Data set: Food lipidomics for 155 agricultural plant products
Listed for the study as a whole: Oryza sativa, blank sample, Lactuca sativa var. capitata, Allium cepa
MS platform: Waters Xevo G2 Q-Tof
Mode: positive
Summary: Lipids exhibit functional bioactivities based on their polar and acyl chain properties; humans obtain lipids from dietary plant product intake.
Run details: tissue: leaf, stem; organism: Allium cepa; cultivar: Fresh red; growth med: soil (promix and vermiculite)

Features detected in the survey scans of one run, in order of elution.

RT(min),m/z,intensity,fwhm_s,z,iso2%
7.08,1038.854,2.7e2,8,-,-
7.10,888.770,1.6e3,8,-,-
7.10,873.574,1.4e3,7,-,-
7.10,1470.001,1.3e3,12,-,-
7.10,610.604,1.3e3,8,-,-
7.10,1472.949,8.6e2,6,-,-
7.10,295.226,7.9e2,7,-,-
7.10,552.422,7.1e2,11,-,-
7.10,797.614,6.0e2,6,-,-
7.10,611.617,5.5e2,5,-,-
7.10,894.557,5.0e2,13,-,-
7.10,1441.005,4.4e2,4,-,-
7.10,1473.983,3.3e2,11,-,-
7.11,1294.941,1.3e3,6,-,-
7.11,1471.964,7.0e2,15,-,-
7.11,780.553,5.2e2,9,-,-
7.11,118.087,4.3e2,9,-,-
7.11,757.549,3.5e2,13,-,-
7.11,924.712,2.9e2,9,-,-
7.11,781.568,2.6e2,8,-,-
7.11,568.437,2.6e2,5,-,-
7.13,1008.855,7.6e2,5,-,-
7.13,782.650,5.3e2,6,-,-
7.13,808.694,2.9e2,8,-,-
7.15,1006.806,8.8e2,4,-,-
7.15,543.489,8.7e2,6,-,-
7.15,934.773,8.2e2,5,-,-
7.15,933.731,7.8e2,9,-,-
7.15,960.756,6.5e2,3,-,-
7.15,978.798,5.8e2,5,-,-
7.15,905.744,4.6e2,5,-,-
7.15,918.749,4.3e2,5,-,-
7.15,874.582,3.0e2,5,-,-
7.17,1010.862,1.1e3,4,-,-
7.17,968.817,1.0e3,3,-,-
7.17,1020.813,8.8e2,5,-,-
7.17,873.589,6.6e2,5,-,-
7.17,715.501,6.3e2,5,-,-
7.17,626.593,5.4e2,11,-,-
7.17,1008.815,3.0e2,8,-,-
7.18,1449.997,1.5e3,7,-,-
7.18,1465.016,9.2e2,4,-,-
7.18,714.502,8.1e2,6,-,-
7.18,980.814,5.6e2,5,1,-
7.18,1007.850,5.1e2,6,-,-
7.18,635.607,4.8e2,6,-,-
7.18,902.538,4.2e2,4,-,-
7.18,596.493,3.3e2,6,-,-
7.18,784.554,3.0e2,6,-,-
7.18,855.526,2.8e2,3,-,-
7.18,726.662,2.7e2,4,-,-
7.18,1440.967,2.5e2,6,-,-
7.18,873.554,1.1e3,3,-,-
7.18,792.565,6.6e2,8,-,-
7.18,1007.792,6.0e2,7,-,-
7.19,759.561,6.2e2,3,-,-
7.19,626.573,5.4e2,5,-,-
7.19,847.736,3.4e2,4,-,-
7.19,844.593,3.3e2,5,-,-
7.19,969.828,3.1e2,11,-,-
7.20,652.645,7.6e2,5,-,-
7.20,575.502,3.5e2,6,-,-
7.20,561.499,3.3e2,4,-,-
7.22,878.717,8.7e2,3,-,-
7.22,698.654,7.3e2,5,1,-
7.22,924.755,5.3e2,5,-,-
7.22,1009.854,3.8e2,9,-,-
7.22,925.786,3.1e2,4,-,-
7.22,982.835,2.8e2,4,-,-
7.23,853.694,1.0e3,6,-,-
7.23,728.667,4.1e2,5,-,-
7.23,898.727,3.7e2,8,-,-
7.23,675.609,3.1e2,13,-,-
7.24,197.083,5.4e2,5,-,-
7.24,857.521,4.6e2,3,-,-
7.24,1007.835,4.6e2,6,-,-
7.24,865.698,3.8e2,5,-,-
7.24,878.752,3.1e2,3,-,-
7.24,920.766,2.5e2,3,-,-
7.25,651.636,7.5e2,2,-,-
7.25,170.132,6.0e2,11,-,-
7.25,894.511,5.8e2,6,-,-
7.25,980.802,4.9e2,3,-,-
7.25,932.778,4.9e2,4,-,-
7.25,794.729,2.7e2,5,-,-
7.26,881.715,1.2e3,3,-,-
7.26,653.408,7.0e2,4,-,-
7.26,764.672,6.3e2,4,-,-
7.26,612.616,5.6e2,3,-,-
7.26,1444.002,4.5e2,2,-,-
7.26,197.078,3.4e2,3,-,-
7.26,534.420,3.0e2,6,-,-
7.26,1011.841,2.5e2,3,-,-
7.27,624.635,1.4e3,5,-,-
7.27,1008.839,4.4e2,4,-,-
7.27,895.552,3.9e2,9,-,-
7.27,780.570,3.4e2,6,-,-
7.27,931.787,3.2e2,3,-,-
7.27,785.563,2.7e2,2,-,-
7.27,881.727,1.1e3,1,-,-
7.27,915.770,1.1e3,2,-,-
7.27,690.503,9.5e2,10,-,-
7.27,338.346,5.7e2,5,-,-
7.27,842.692,4.1e2,4,-,-
7.27,873.621,3.2e2,2,-,-
7.27,902.763,2.9e2,6,-,-
7.27,1009.872,2.8e2,3,-,-
7.27,1449.973,9.5e2,3,-,-
7.27,188.958,7.8e2,13,-,-
7.27,980.268,6.0e2,3,-,-
7.27,1472.971,4.9e2,9,-,-
7.27,716.507,4.2e2,2,-,-
7.27,983.284,3.8e2,5,1,-
7.27,1452.017,3.2e2,3,-,-
7.27,764.685,3.0e2,4,-,-
7.28,862.611,1.2e3,4,1,-
7.28,607.588,8.5e2,3,-,-
7.28,652.405,7.0e2,2,-,-
7.28,968.811,6.6e2,1,-,-
7.28,1007.864,6.5e2,2,-,-
7.28,651.403,6.5e2,6,-,-
7.28,715.488,6.2e2,3,-,-
7.28,392.286,5.2e2,9,-,-
7.28,118.086,4.8e2,3,-,-
7.28,847.761,4.6e2,7,-,-
7.28,968.853,3.7e2,2,-,-
7.28,664.623,3.5e2,2,-,-
7.28,395.369,3.5e2,10,-,-
7.28,892.540,3.1e2,3,-,-
7.28,611.613,1.1e3,2,-,-
7.28,106.065,6.6e2,4,-,-
7.28,736.679,4.7e2,3,-,-
7.28,171.147,4.3e2,2,-,-
7.28,1443.979,3.2e2,2,-,-
7.28,1107.891,2.8e2,4,-,-
7.29,629.583,8.0e2,2,-,-
7.29,980.284,5.3e2,3,-,-
7.29,783.574,4.7e2,2,-,-
7.29,920.575,3.6e2,2,-,-
7.29,465.511,2.9e2,1,-,-
7.29,170.129,9.7e2,36,-,-
7.29,863.609,7.1e2,2,1,-
7.29,890.730,5.4e2,4,-,-
7.29,1091.884,5.3e2,4,-,-
7.29,982.293,5.0e2,2,-,-
7.30,759.572,6.5e2,10,-,-
7.30,786.597,3.9e2,10,-,-
7.30,651.393,7.8e2,2,-,-
7.30,868.726,7.1e2,2,-,-
7.30,1442.996,5.5e2,15,-,-
7.30,766.651,4.4e2,2,-,-
7.30,540.467,4.2e2,3,-,-
7.30,907.720,3.4e2,2,-,-
7.30,919.762,3.1e2,2,-,-
7.31,1451.982,6.7e2,3,-,-
7.31,847.792,2.9e2,2,-,-
7.31,593.577,8.4e2,2,-,-
7.31,688.494,6.6e2,7,-,-
7.31,714.493,5.4e2,2,-,-
7.31,835.725,5.1e2,1,-,-
7.31,1090.881,4.9e2,5,-,-
7.31,611.626,3.8e2,2,-,-
7.31,395.369,3.5e2,3,-,-
7.31,609.521,1.0e3,3,-,-
7.31,752.685,8.4e2,1,1,-
7.31,611.544,7.3e2,1,-,-
7.31,190.960,7.2e2,4,-,-
7.31,780.549,5.8e2,10,-,-
7.31,608.610,5.4e2,2,-,-
7.31,653.401,4.4e2,4,-,-
7.31,848.780,3.7e2,2,-,-
7.31,740.673,3.7e2,3,-,-
7.31,551.428,3.4e2,1,-,-
7.31,862.590,3.1e2,2,-,-
7.31,553.438,2.8e2,2,-,-
7.32,607.596,1.2e3,5,-,-
7.32,465.495,5.1e2,1,-,-
7.32,846.759,3.9e2,1,-,-
7.32,643.556,4.1e2,2,-,-
7.32,1444.007,4.0e2,7,-,-
7.32,871.681,3.8e2,3,-,-
7.32,599.502,3.3e2,2,-,-
7.32,1473.977,3.2e2,6,-,-
7.32,550.553,2.5e2,2,-,-
7.32,500.519,2.5e2,2,-,-
7.33,894.540,1.3e3,7,-,-
7.33,1469.034,1.2e3,2,1,-
7.33,836.721,1.1e3,2,-,-
7.33,784.593,6.0e2,2,-,-
7.33,1450.010,4.6e2,11,-,-
7.33,1450.945,3.9e2,4,-,-
7.33,846.776,7.0e2,4,-,-
7.33,883.756,6.5e2,4,-,-
7.33,111.093,5.2e2,4,-,-
7.33,629.560,3.9e2,5,-,-
7.34,616.562,1.0e3,2,-,-
7.34,714.513,7.3e2,6,-,-
7.34,783.561,5.4e2,9,-,-
7.34,653.413,4.4e2,3,-,-
7.34,465.504,4.0e2,5,-,-
7.34,1472.933,3.6e2,2,-,-
7.34,691.501,3.0e2,8,-,-
7.34,1463.974,2.7e2,5,-,-
7.36,859.775,5.5e2,5,-,-
7.36,907.740,4.9e2,7,-,-
7.36,747.597,4.0e2,7,-,-
7.36,549.484,3.4e2,3,-,-
7.36,570.556,3.4e2,3,-,-
7.36,907.511,2.6e2,7,-,-
7.38,1470.019,9.1e2,10,-,-
7.38,1010.859,7.1e2,4,-,-
7.38,858.761,5.9e2,5,-,-
7.38,790.701,4.6e2,4,-,-
7.38,1470.996,4.2e2,6,-,-
7.38,847.775,3.2e2,4,-,-
7.38,614.576,3.0e2,5,-,-
7.39,922.315,7.5e2,5,-,-
7.39,1447.939,4.6e2,8,-,-
7.39,1472.978,4.0e2,3,-,-
7.39,873.654,3.8e2,8,-,-
7.39,892.549,3.3e2,6,-,-
7.39,1012.865,2.8e2,6,-,-
7.41,926.748,1.1e3,5,-,-
7.41,968.840,8.9e2,6,-,-
7.41,759.587,6.9e2,9,-,-
7.41,1007.851,4.4e2,7,-,-
7.41,981.812,3.6e2,7,-,-
7.41,139.120,2.5e2,8,-,-
7.42,920.744,7.8e2,8,-,-
7.42,1294.909,7.6e2,4,-,-
7.42,1452.003,4.7e2,6,-,-
7.42,1024.828,3.0e2,7,-,-
7.42,906.781,2.7e2,5,-,-
7.44,873.587,1.4e3,5,-,-
7.44,716.507,6.6e2,8,-,-
7.44,907.765,6.1e2,7,-,-
7.44,872.644,6.1e2,9,-,-
7.44,962.769,5.1e2,3,-,-
7.44,760.577,4.3e2,9,-,-
7.44,171.146,3.3e2,8,-,-
7.44,862.764,3.2e2,7,-,-
7.46,1469.005,1.4e3,9,-,-
7.46,690.500,8.7e2,6,-,-
7.46,782.557,8.6e2,10,-,-
7.46,778.684,7.2e2,7,-,-
7.46,750.697,6.8e2,7,-,-
7.46,391.331,6.5e2,8,-,-
7.46,149.020,6.1e2,5,-,-
7.46,643.343,4.5e2,8,-,-
7.46,129.104,4.1e2,10,-,-
7.46,746.584,3.6e2,6,-,-
7.47,637.644,1.1e3,6,-,-
7.47,940.798,6.9e2,3,-,-
7.47,740.678,6.7e2,5,1,-
7.47,767.719,5.2e2,4,-,-
7.47,1449.980,4.6e2,11,-,-
7.47,784.572,4.6e2,5,-,-
7.47,663.660,4.2e2,6,-,-
7.47,941.814,4.1e2,5,-,-
7.47,647.385,3.3e2,3,-,-
7.47,908.751,3.2e2,8,-,-
7.47,690.527,2.9e2,6,-,-
7.47,1049.841,2.8e2,8,-,-
7.49,928.790,1.0e3,6,-,-
7.49,714.495,7.4e2,8,-,-
7.49,680.674,6.3e2,7,-,-
7.49,929.780,6.0e2,8,-,-
7.49,595.469,5.3e2,7,-,-
7.49,629.570,4.0e2,5,-,-
7.49,856.752,3.8e2,8,-,-
7.50,846.761,1.4e3,7,1,-
7.50,783.636,7.0e2,5,-,-
7.50,918.752,7.0e2,5,-,-
7.50,887.782,6.6e2,8,-,-
7.50,534.419,6.3e2,14,-,-
7.50,623.603,4.0e2,3,-,-
7.50,694.693,2.8e2,3,-,-
7.51,338.335,4.0e2,9,-,-
7.51,666.635,3.8e2,4,-,-
7.51,847.787,3.8e2,7,-,-
7.51,1049.881,3.4e2,5,-,-
7.52,170.127,1.3e3,8,-,-
7.52,1035.884,8.6e2,7,1,-
7.52,883.767,4.7e2,5,1,-
7.52,921.762,4.2e2,5,-,-
7.52,887.804,3.3e2,9,-,-
7.53,399.311,6.7e2,8,-,-
7.53,1050.857,2.7e2,7,-,-
7.54,611.550,1.5e3,12,-,-
7.54,445.375,1.3e3,11,-,-
7.54,782.569,1.2e3,15,-,-
7.54,190.959,1.1e3,17,-,-
7.54,759.572,8.3e2,8,-,-
7.54,745.587,6.7e2,14,-,-
7.54,782.649,6.7e2,6,-,-
7.54,926.744,6.7e2,3,-,-
7.54,691.510,5.3e2,2,-,-
7.54,715.502,4.6e2,13,-,-
7.54,624.629,4.5e2,7,-,-
7.54,543.487,4.1e2,6,-,-
7.54,335.265,3.2e2,11,-,-
7.55,613.549,1.3e3,4,-,-
7.55,1182.775,1.2e3,12,1,-
7.55,551.420,1.2e3,11,-,-
7.55,714.485,6.9e2,8,-,-
7.55,575.494,5.9e2,8,-,-
7.55,784.564,4.8e2,3,-,-
7.55,241.203,4.3e2,4,-,-
7.55,347.276,3.4e2,8,-,-
7.56,595.453,7.2e2,13,-,-
7.56,1464.958,7.0e2,11,-,-
7.56,612.565,6.0e2,5,-,-
7.56,457.378,5.9e2,11,-,-
7.56,766.640,5.0e2,9,-,-
7.56,780.548,4.5e2,13,-,-
7.56,637.633,4.0e2,4,-,-
7.56,255.209,3.9e2,5,-,-
7.57,1180.791,1.2e3,7,-,-
7.57,177.165,1.2e3,11,-,-
7.57,391.337,1.0e3,8,-,-
7.57,597.430,8.6e2,6,-,-
7.57,767.701,7.5e2,10,-,-
7.57,764.628,7.4e2,6,-,-
7.57,579.417,6.4e2,11,-,-
7.57,625.424,5.6e2,8,-,-
7.57,928.784,3.7e2,7,-,-
7.57,167.031,3.1e2,5,-,-
7.57,757.561,3.0e2,7,-,-
7.57,137.133,2.8e2,10,-,-
7.59,147.931,1.6e3,15,-,-
7.59,754.694,1.6e3,9,1,-
7.59,706.702,1.2e3,7,-,-
7.59,595.444,1.0e3,8,-,-
7.59,690.508,1.0e3,10,-,-
7.59,597.438,1.0e3,4,1,-
7.59,749.634,7.0e2,5,-,-
7.59,413.321,6.6e2,9,-,-
7.59,643.434,4.9e2,8,-,-
7.59,537.332,4.7e2,13,-,-
7.59,338.341,4.1e2,4,-,-
7.59,1450.979,3.2e2,7,1,-
7.59,859.768,3.2e2,12,1,-
7.59,580.430,3.2e2,7,-,-
7.59,756.564,3.0e2,12,-,-
7.59,1049.858,2.9e2,5,-,-
7.59,171.152,2.7e2,17,-,-
7.59,699.540,2.5e2,9,-,-
7.61,188.959,9.4e2,16,-,-
7.61,959.823,7.7e2,7,-,-
7.61,457.386,5.5e2,5,-,-
7.61,552.437,5.4e2,10,-,-
7.61,748.615,5.4e2,14,-,-
7.61,716.512,4.1e2,11,-,-
7.61,217.195,3.8e2,7,-,-
7.64,873.691,1.6e3,5,1,-
7.64,792.714,1.5e3,8,-,-
7.64,688.487,6.8e2,15,-,-
7.64,873.555,6.8e2,4,-,-
7.64,939.801,5.0e2,8,-,-
7.64,569.431,4.9e2,8,-,-
7.64,992.844,4.9e2,9,-,-
7.64,551.410,4.6e2,10,-,-
7.64,726.703,4.4e2,8,-,-
7.64,409.391,3.4e2,6,-,-
7.66,872.749,1.1e3,5,-,-
7.66,1011.842,9.9e2,10,-,-
7.66,793.707,4.7e2,10,-,-
7.66,636.649,3.5e2,5,-,-
7.68,915.686,1.2e3,6,-,-
7.68,964.805,7.6e2,5,-,-
7.68,1025.864,6.4e2,5,-,-
7.68,1055.300,6.4e2,5,-,-
7.68,916.704,2.9e2,8,-,-
7.68,952.787,2.8e2,8,-,-
7.70,938.789,1.6e3,8,-,-
7.70,635.630,6.9e2,16,-,-
7.70,895.567,6.0e2,10,-,-
7.70,982.814,4.6e2,8,-,-
7.70,907.536,3.5e2,4,-,-
7.73,338.338,3.1e2,15,-,-
7.74,782.565,7.8e2,20,-,-
7.74,996.818,5.4e2,12,-,-
7.74,931.825,5.3e2,11,-,-
7.74,924.734,3.7e2,8,-,-
7.76,920.743,1.2e3,8,-,-
7.76,784.588,3.4e2,12,-,-
7.79,665.682,9.4e2,8,-,-
7.79,652.657,8.3e2,11,-,-
7.79,565.494,8.3e2,9,-,-
7.79,1036.882,7.6e2,9,-,-
7.79,756.545,4.1e2,14,-,-
7.79,118.084,3.1e2,31,-,-
7.79,950.762,2.8e2,18,-,-
7.81,151.077,1.3e3,8,-,-
7.81,781.680,7.0e2,11,-,-
7.85,873.577,5.6e2,14,-,-
7.85,760.591,3.3e2,12,-,-
7.90,891.695,1.3e3,7,-,-
7.90,629.568,8.1e2,14,-,-
7.90,914.825,7.6e2,12,-,-
